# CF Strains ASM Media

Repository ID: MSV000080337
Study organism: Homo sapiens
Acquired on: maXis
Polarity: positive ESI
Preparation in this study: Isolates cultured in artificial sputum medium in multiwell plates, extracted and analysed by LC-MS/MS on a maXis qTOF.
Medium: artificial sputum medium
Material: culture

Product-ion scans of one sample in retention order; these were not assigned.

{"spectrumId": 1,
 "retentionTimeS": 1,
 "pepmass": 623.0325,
 "mz_values": [331.9581, 393.9702, 413.9728, 415.9688, 455.9891, 475.9926, 477.9911, 540.0059, 558.0173, 623.0314],
 "intensity_values": [13, 15, 18, 23, 21, 29, 41, 98, 32, 100]}

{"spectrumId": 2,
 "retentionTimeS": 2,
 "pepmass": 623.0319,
 "mz_values": [393.9691, 413.9785, 415.9707, 455.9862, 475.9942, 477.9878, 540.0056, 541.0093, 558.0178, 623.0312],
 "intensity_values": [17, 15, 16, 19, 34, 51, 87, 15, 33, 100]}

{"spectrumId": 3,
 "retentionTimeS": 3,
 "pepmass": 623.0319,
 "mz_values": [331.9544, 393.9705, 413.9756, 455.9904, 475.9952, 477.9906, 540.0068, 541.0132, 558.0142, 623.0317],
 "intensity_values": [17, 14, 14, 21, 21, 35, 100, 14, 24, 75]}

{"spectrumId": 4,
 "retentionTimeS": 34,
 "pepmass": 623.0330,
 "mz_values": [331.9514, 393.9723, 415.9709, 455.9894, 475.9939, 477.9920, 540.0054, 541.0098, 558.0180, 623.0316],
 "intensity_values": [14, 16, 17, 21, 20, 39, 90, 19, 32, 100]}

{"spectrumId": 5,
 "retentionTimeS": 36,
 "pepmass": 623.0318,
 "mz_values": [353.9547, 393.9702, 415.9731, 455.9865, 475.9944, 477.9900, 540.0074, 541.0083, 558.0164, 623.0308],
 "intensity_values": [13, 29, 11, 25, 27, 36, 98, 16, 32, 100]}

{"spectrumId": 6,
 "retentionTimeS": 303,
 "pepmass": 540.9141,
 "mz_values": [152.9999, 182.0721, 210.0678, 352.9479, 354.9454, 379.0315, 380.0310, 381.0315, 382.0323, 540.9174],
 "intensity_values": [34, 16, 26, 71, 60, 92, 22, 100, 19, 22]}

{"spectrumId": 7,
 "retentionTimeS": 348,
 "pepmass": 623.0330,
 "mz_values": [351.9639, 413.9784, 415.9737, 455.9854, 475.9984, 477.9897, 540.0067, 541.0079, 558.0133, 623.0328],
 "intensity_values": [14, 22, 17, 28, 32, 27, 86, 16, 43, 100]}

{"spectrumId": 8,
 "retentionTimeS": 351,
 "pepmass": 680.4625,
 "mz_values": [116.1061, 133.0844, 144.0810, 241.0815, 241.1278, 257.9954, 307.1924, 335.2281, 623.0800, 680.4668],
 "intensity_values": [28, 26, 20, 19, 20, 23, 22, 21, 20, 100]}

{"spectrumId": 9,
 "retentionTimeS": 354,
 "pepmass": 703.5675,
 "mz_values": [130.9941, 168.1377, 184.0726, 184.0995, 235.1273, 464.9148, 572.0524, 637.9837, 644.0092, 645.0074],
 "intensity_values": [10, 12, 11, 11, 10, 10, 10, 10, 100, 13]}

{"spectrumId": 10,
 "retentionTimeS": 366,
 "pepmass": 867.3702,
 "mz_values": [181.0858, 437.1941, 439.1910, 451.0624, 453.0801, 453.1679, 454.1683, 455.1683, 456.1649, 701.1326],
 "intensity_values": [3, 6, 2, 2, 2, 100, 26, 15, 3, 2]}

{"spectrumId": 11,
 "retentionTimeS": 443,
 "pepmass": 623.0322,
 "mz_values": [352.9412, 393.9752, 413.9802, 415.9735, 455.9842, 475.9908, 477.9907, 540.0049, 558.0184, 623.0316],
 "intensity_values": [15, 12, 16, 12, 17, 23, 38, 82, 34, 100]}

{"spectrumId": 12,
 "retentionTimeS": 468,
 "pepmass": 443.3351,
 "mz_values": [84.0804, 128.1127, 142.9475, 283.2643, 284.2733, 340.3192, 351.1621, 440.4464, 441.4107, 443.3351],
 "intensity_values": [11, 11, 9, 15, 12, 20, 10, 12, 10, 100]}

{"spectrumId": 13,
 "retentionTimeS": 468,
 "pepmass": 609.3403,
 "mz_values": [80.9529, 290.2085, 301.1360, 311.2615, 343.2171, 360.7066, 373.2001, 575.0864, 607.0189, 609.3394],
 "intensity_values": [10, 13, 12, 13, 11, 11, 11, 11, 13, 100]}

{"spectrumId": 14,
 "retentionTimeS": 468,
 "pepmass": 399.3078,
 "mz_values": [133.9734, 195.9168, 247.9386, 250.0088, 254.0103, 263.9525, 343.2369, 379.3195, 382.9792, 399.3096],
 "intensity_values": [19, 16, 12, 17, 21, 13, 17, 18, 16, 100]}

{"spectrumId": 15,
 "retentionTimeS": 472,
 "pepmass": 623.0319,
 "mz_values": [322.2738, 351.9605, 393.9717, 413.9812, 455.9848, 475.9940, 477.9897, 540.0071, 558.0214, 623.0340],
 "intensity_values": [41, 18, 20, 18, 20, 18, 40, 92, 24, 100]}

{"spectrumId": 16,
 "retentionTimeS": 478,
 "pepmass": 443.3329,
 "mz_values": [83.0861, 109.0682, 137.1324, 199.7779, 265.1581, 270.1600, 274.2629, 340.3169, 441.3640, 443.3358],
 "intensity_values": [10, 14, 10, 10, 10, 12, 16, 10, 12, 100]}

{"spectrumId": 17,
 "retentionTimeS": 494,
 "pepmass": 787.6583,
 "mz_values": [111.1247, 123.9363, 184.0716, 220.9748, 267.2760, 281.1931, 446.9819, 519.2595, 553.1503, 606.5720],
 "intensity_values": [15, 14, 100, 14, 14, 14, 17, 18, 14, 15]}

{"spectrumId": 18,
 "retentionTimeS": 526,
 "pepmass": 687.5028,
 "mz_values": [179.1463, 184.0718, 211.2472, 219.1172, 323.2639, 549.4963, 574.4148, 581.0504, 685.4332, 687.5022],
 "intensity_values": [9, 34, 10, 10, 10, 9, 19, 9, 28, 100]}

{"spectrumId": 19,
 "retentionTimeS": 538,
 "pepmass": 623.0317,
 "mz_values": [351.9629, 373.9667, 393.9694, 413.9821, 455.9873, 475.9920, 477.9906, 540.0068, 558.0175, 623.0311],
 "intensity_values": [15, 16, 25, 17, 15, 15, 28, 83, 24, 100]}

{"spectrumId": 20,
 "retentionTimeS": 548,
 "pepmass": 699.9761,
 "mz_values": [117.0904, 184.0724, 185.0787, 239.9896, 242.2874, 313.3263, 315.1057, 331.2357, 419.7511, 699.9847],
 "intensity_values": [15, 100, 15, 15, 14, 16, 14, 13, 15, 14]}

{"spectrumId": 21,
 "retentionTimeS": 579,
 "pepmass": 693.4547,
 "mz_values": [150.1371, 197.0812, 211.0950, 229.1216, 505.3490, 555.2468, 622.0919, 689.6172, 691.4485, 693.4518],
 "intensity_values": [8, 9, 8, 9, 19, 8, 8, 8, 13, 100]}

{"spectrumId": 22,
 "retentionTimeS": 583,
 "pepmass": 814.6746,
 "mz_values": [184.0733, 185.0752, 255.1579, 264.2687, 265.2753, 616.5984, 618.6070, 634.6144, 635.6129, 797.6783],
 "intensity_values": [100, 14, 7, 35, 10, 22, 15, 20, 7, 7]}

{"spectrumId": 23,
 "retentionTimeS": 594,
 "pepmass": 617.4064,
 "mz_values": [87.0453, 157.1230, 210.9465, 235.1578, 264.1794, 319.2018, 429.2820, 477.9977, 506.3555, 615.5761],
 "intensity_values": [48, 100, 44, 46, 43, 43, 64, 49, 43, 89]}

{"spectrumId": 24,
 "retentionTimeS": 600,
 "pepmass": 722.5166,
 "mz_values": [87.0436, 117.0892, 175.1342, 200.1207, 203.1259, 233.1739, 261.1695, 417.2429, 685.4337, 720.5767],
 "intensity_values": [100, 33, 46, 85, 51, 24, 33, 26, 38, 32]}

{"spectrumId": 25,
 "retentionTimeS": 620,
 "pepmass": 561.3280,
 "mz_values": [282.2779, 299.3058, 310.3113, 327.3404, 363.1659, 364.1732, 515.3185, 559.3838, 559.5182, 561.3259],
 "intensity_values": [100, 30, 67, 32, 24, 23, 19, 36, 21, 33]}

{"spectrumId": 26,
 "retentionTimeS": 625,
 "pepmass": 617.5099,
 "mz_values": [153.0643, 246.9322, 292.9130, 327.7933, 413.9712, 477.9852, 540.0077, 558.0137, 573.3627, 617.5104],
 "intensity_values": [42, 42, 42, 42, 44, 94, 100, 53, 46, 66]}

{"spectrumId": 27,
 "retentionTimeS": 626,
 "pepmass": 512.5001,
 "mz_values": [133.0883, 185.0771, 256.2627, 272.9704, 283.2654, 369.8044, 457.3250, 469.8009, 473.0077, 512.5032],
 "intensity_values": [30, 31, 40, 28, 28, 30, 31, 31, 31, 100]}

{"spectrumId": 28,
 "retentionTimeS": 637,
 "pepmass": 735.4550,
 "mz_values": [167.8596, 184.0727, 591.4895, 617.5109, 618.5129, 619.5118, 656.3662, 732.5374, 733.5474, 735.4528],
 "intensity_values": [34, 89, 40, 38, 34, 32, 34, 32, 35, 100]}

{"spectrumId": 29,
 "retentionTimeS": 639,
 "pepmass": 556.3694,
 "mz_values": [177.0425, 184.8908, 198.9752, 223.0691, 255.2312, 302.8559, 311.2997, 393.1601, 512.2150, 516.2676],
 "intensity_values": [53, 63, 61, 76, 65, 55, 100, 70, 56, 55]}

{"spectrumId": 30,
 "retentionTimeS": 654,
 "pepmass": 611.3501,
 "mz_values": [172.1251, 179.0686, 263.1982, 281.2925, 313.1798, 314.1852, 316.1754, 553.3900, 554.3854, 609.3353],
 "intensity_values": [14, 12, 20, 14, 100, 27, 23, 56, 19, 16]}
